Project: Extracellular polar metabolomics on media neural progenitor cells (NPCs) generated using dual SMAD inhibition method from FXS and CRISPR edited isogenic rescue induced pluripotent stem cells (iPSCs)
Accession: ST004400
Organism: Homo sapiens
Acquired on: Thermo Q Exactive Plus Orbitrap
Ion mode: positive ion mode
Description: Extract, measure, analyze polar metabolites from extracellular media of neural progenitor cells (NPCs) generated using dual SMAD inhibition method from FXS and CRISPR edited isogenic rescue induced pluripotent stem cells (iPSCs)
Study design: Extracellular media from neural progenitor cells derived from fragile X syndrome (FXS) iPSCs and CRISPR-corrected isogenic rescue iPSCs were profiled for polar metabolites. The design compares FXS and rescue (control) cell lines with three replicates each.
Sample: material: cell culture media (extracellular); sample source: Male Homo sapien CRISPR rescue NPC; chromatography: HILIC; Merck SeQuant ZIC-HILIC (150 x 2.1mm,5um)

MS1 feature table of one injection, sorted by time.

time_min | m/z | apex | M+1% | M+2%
9.38 | 365.207 | 5.2e4 | - | -
9.40 | 137.984 | 6.4e4 | - | -
9.40 | 180.065 | 5.6e4 | - | -
9.40 | 192.138 | 5.5e4 | - | -
9.40 | 151.983 | 5.4e4 | - | -
9.40 | 240.180 | 4.8e4 | - | -
9.40 | 308.091 | 4.8e4 | - | -
9.40 | 190.155 | 4.6e4 | - | -
9.40 | 172.108 | 4.5e4 | - | -
9.43 | 263.013 | 4.1e5 | - | -
9.43 | 284.995 | 1.5e5 | - | -
9.43 | 285.021 | 1.2e5 | - | -
9.45 | 304.027 | 2.1e5 | - | -
9.45 | 138.091 | 7.2e4 | - | -
9.45 | 174.160 | 6.8e4 | - | -
9.45 | 237.196 | 5.8e4 | - | -
9.45 | 201.160 | 5.5e4 | - | -
9.45 | 182.023 | 4.1e4 | - | -
9.47 | 215.175 | 4.3e5 | - | -
9.47 | 167.118 | 1.4e5 | - | -
9.47 | 203.154 | 1.1e5 | - | -
9.47 | 200.139 | 6.2e4 | - | -
9.47 | 122.060 | 6.1e4 | - | -
9.47 | 74.099 | 5.3e4 | - | -
9.50 | 178.072 | 5.5e4 | - | -
9.50 | 108.081 | 4.2e4 | - | -
9.52 | 134.118 | 6.7e4 | - | -
9.52 | 137.107 | 6.4e4 | - | -
9.52 | 311.944 | 3.9e4 | - | -
9.55 | 122.096 | 5.1e4 | - | -
9.57 | 118.091 | 1.2e5 | - | -
9.57 | 163.133 | 6.1e4 | - | -
9.59 | 118.083 | 9.9e4 | - | -
9.59 | 268.119 | 6.3e4 | - | -
9.59 | 155.129 | 5.7e4 | - | -
9.59 | 259.190 | 5.2e4 | - | -
9.59 | 175.119 | 5.1e4 | - | -
9.59 | 275.091 | 5.0e4 | - | -
9.59 | 284.125 | 4.7e4 | - | -
9.62 | 168.138 | 4.9e4 | - | -
9.67 | 118.082 | 1.1e5 | - | -
9.69 | 209.149 | 2.2e5 | - | -
9.69 | 243.032 | 1.0e5 | - | -
9.69 | 74.095 | 7.2e4 | - | -
9.71 | 244.066 | 2.0e5 | - | -
9.71 | 260.044 | 8.6e4 | - | -
9.71 | 285.093 | 8.3e4 | - | -
9.71 | 282.202 | 5.9e4 | - | -
9.71 | 163.144 | 5.9e4 | - | -
9.71 | 292.186 | 5.9e4 | - | -
9.74 | 94.045 | 7.4e4 | - | -
9.74 | 215.102 | 6.0e4 | - | -
9.74 | 129.055 | 5.9e4 | - | -
9.74 | 280.983 | 5.0e4 | - | -
9.74 | 87.044 | 4.4e4 | - | -
9.76 | 140.070 | 1.1e5 | - | -
9.79 | 91.054 | 8.6e4 | - | -
9.79 | 124.052 | 6.8e4 | - | -
9.79 | 75.058 | 4.8e4 | - | -
9.79 | 174.124 | 4.6e4 | - | -
9.81 | 182.023 | 5.8e4 | - | -
9.81 | 213.093 | 4.4e4 | - | -
9.83 | 220.133 | 7.7e4 | - | -
9.83 | 89.073 | 7.5e4 | - | -
9.83 | 240.180 | 6.1e4 | - | -
9.86 | 230.140 | 1.0e5 | - | -
9.86 | 89.082 | 7.0e4 | - | -
9.86 | 178.072 | 5.4e4 | - | -
9.86 | 128.090 | 4.6e4 | - | -
9.88 | 182.084 | 2.3e5 | - | -
9.88 | 181.031 | 1.3e5 | - | -
9.88 | 278.994 | 8.6e4 | - | -
9.88 | 167.093 | 8.1e4 | - | -
9.88 | 96.064 | 6.4e4 | - | -
9.88 | 103.087 | 6.2e4 | - | -
9.90 | 180.044 | 7.2e4 | - | -
9.90 | 104.625 | 6.6e4 | - | -
9.95 | 124.041 | 4.5e5 | - | -
9.95 | 104.093 | 3.2e5 | - | -
9.95 | 104.123 | 1.8e5 | - | -
9.95 | 104.122 | 1.8e5 | - | -
9.95 | 375.937 | 8.3e4 | - | -
9.95 | 259.190 | 7.6e4 | - | -
9.95 | 300.976 | 5.5e4 | - | -
9.95 | 210.112 | 5.1e4 | - | -
9.95 | 147.149 | 4.5e4 | - | -
9.98 | 104.100 | 5.2e5 | - | -
9.98 | 259.950 | 1.1e5 | - | -
9.98 | 122.065 | 8.2e4 | - | -
9.98 | 277.062 | 6.5e4 | - | -
9.98 | 163.133 | 4.9e4 | - | -
10.00 | 104.099 | 3.4e5 | - | -
10.00 | 91.054 | 1.0e5 | - | -
10.00 | 145.047 | 7.2e4 | - | -
10.00 | 156.138 | 7.1e4 | - | -
10.00 | 75.056 | 6.9e4 | - | -
10.00 | 103.593 | 6.0e4 | - | -
10.00 | 452.880 | 6.0e4 | - | -
10.02 | 221.186 | 4.3e5 | - | -
10.02 | 337.171 | 1.1e5 | - | -
10.02 | 265.134 | 8.8e4 | - | -
10.02 | 180.087 | 5.6e4 | - | -
10.05 | 198.079 | 1.3e5 | - | -
10.05 | 197.008 | 1.1e5 | - | -
10.05 | 186.076 | 6.0e4 | - | -
10.05 | 87.044 | 5.4e4 | - | -
10.07 | 266.109 | 5.1e5 | - | -
10.07 | 283.122 | 3.8e5 | 17 | -
10.07 | 123.068 | 2.2e5 | - | -
10.07 | 122.076 | 1.2e5 | - | -
10.07 | 150.077 | 1.2e5 | - | -
10.07 | 155.982 | 9.8e4 | - | -
10.07 | 127.050 | 7.3e4 | - | -
10.10 | 113.030 | 1.1e5 | - | -
10.10 | 165.070 | 6.1e4 | - | -
10.10 | 87.056 | 5.8e4 | - | -
10.10 | 150.112 | 5.7e4 | - | -
10.10 | 158.117 | 5.0e4 | - | -
10.10 | 222.123 | 3.9e4 | - | -
10.12 | 145.051 | 5.4e5 | - | -
10.12 | 155.092 | 9.1e4 | - | -
10.12 | 172.112 | 5.9e4 | - | -
10.12 | 139.988 | 5.7e4 | - | -
10.12 | 169.133 | 5.5e4 | - | -
10.12 | 255.154 | 5.4e4 | - | -
10.12 | 147.168 | 5.2e4 | - | -
10.14 | 122.006 | 1.5e5 | - | -
10.14 | 91.054 | 1.0e5 | - | -
10.14 | 248.196 | 7.3e4 | - | -
10.14 | 117.066 | 5.8e4 | - | -
10.14 | 186.944 | 5.6e4 | - | -
10.14 | 168.098 | 5.4e4 | - | -
10.14 | 127.039 | 5.2e4 | - | -
10.17 | 126.102 | 3.5e5 | - | -
10.17 | 164.070 | 6.0e4 | - | -
10.17 | 326.228 | 5.2e4 | - | -
10.17 | 212.118 | 5.0e4 | - | -
10.19 | 166.134 | 8.6e4 | - | -
10.19 | 148.116 | 7.1e4 | - | -
10.19 | 204.087 | 6.9e4 | - | -
10.19 | 130.106 | 6.6e4 | - | -
10.19 | 222.116 | 6.4e4 | - | -
10.19 | 248.233 | 6.3e4 | - | -
10.19 | 237.164 | 5.4e4 | - | -
10.21 | 146.043 | 3.7e5 | - | -
10.21 | 163.098 | 3.7e5 | - | -
10.21 | 265.123 | 2.5e5 | - | -
10.21 | 126.037 | 9.1e4 | - | -
10.21 | 105.106 | 6.5e4 | - | -
10.21 | 182.092 | 6.4e4 | - | -
10.21 | 264.974 | 5.3e4 | - | -
10.24 | 145.047 | 7.2e4 | - | -
10.24 | 278.903 | 5.3e4 | - | -
10.26 | 200.092 | 4.5e4 | - | -
10.26 | 175.108 | 4.2e4 | - | -
10.29 | 124.041 | 3.9e5 | - | -
10.29 | 142.050 | 6.5e4 | - | -
10.29 | 174.160 | 5.8e4 | - | -
10.29 | 189.160 | 4.9e4 | - | -
10.31 | 70.066 | 4.8e5 | - | -
10.31 | 126.102 | 4.5e5 | - | -
10.31 | 263.096 | 8.8e4 | - | -
10.31 | 383.217 | 6.4e4 | - | -
10.31 | 265.066 | 6.4e4 | - | -
10.31 | 265.135 | 6.1e4 | - | -
10.31 | 190.071 | 5.5e4 | - | -
10.31 | 417.376 | 5.0e4 | - | -
10.31 | 82.049 | 4.8e4 | - | -
10.33 | 442.146 | 4.6e5 | 16 | -
10.33 | 128.954 | 2.1e5 | - | -
10.33 | 105.099 | 8.2e4 | - | -
10.33 | 161.071 | 5.4e4 | - | -
10.33 | 197.092 | 5.3e4 | - | -
10.33 | 487.204 | 4.9e4 | - | -
10.33 | 195.974 | 4.6e4 | - | -
10.33 | 192.138 | 4.5e4 | - | -
10.33 | 128.090 | 3.6e4 | - | -
10.36 | 295.093 | 1.6e5 | - | -
10.36 | 175.144 | 1.4e5 | - | -
10.36 | 464.129 | 7.2e4 | - | -
10.36 | 190.097 | 6.6e4 | - | -
10.38 | 427.094 | 1.6e5 | - | -
10.38 | 178.072 | 5.1e4 | - | -
10.38 | 178.097 | 4.4e4 | - | -
10.38 | 255.155 | 4.3e4 | - | -
10.43 | 169.133 | 6.4e4 | - | -
10.43 | 136.097 | 6.0e4 | - | -
10.43 | 112.040 | 5.6e4 | - | -
10.43 | 183.028 | 4.9e4 | - | -
10.43 | 103.123 | 4.6e4 | - | -
10.43 | 212.118 | 4.6e4 | - | -
10.43 | 300.977 | 4.4e4 | - | -
10.43 | 149.107 | 4.1e4 | - | -
10.45 | 126.103 | 5.2e5 | - | -
10.45 | 179.154 | 1.1e5 | - | -
10.45 | 129.055 | 6.5e4 | - | -
10.45 | 184.144 | 5.6e4 | - | -
10.45 | 148.108 | 5.5e4 | - | -
10.45 | 71.069 | 5.1e4 | - | -
10.45 | 105.114 | 3.8e4 | - | -
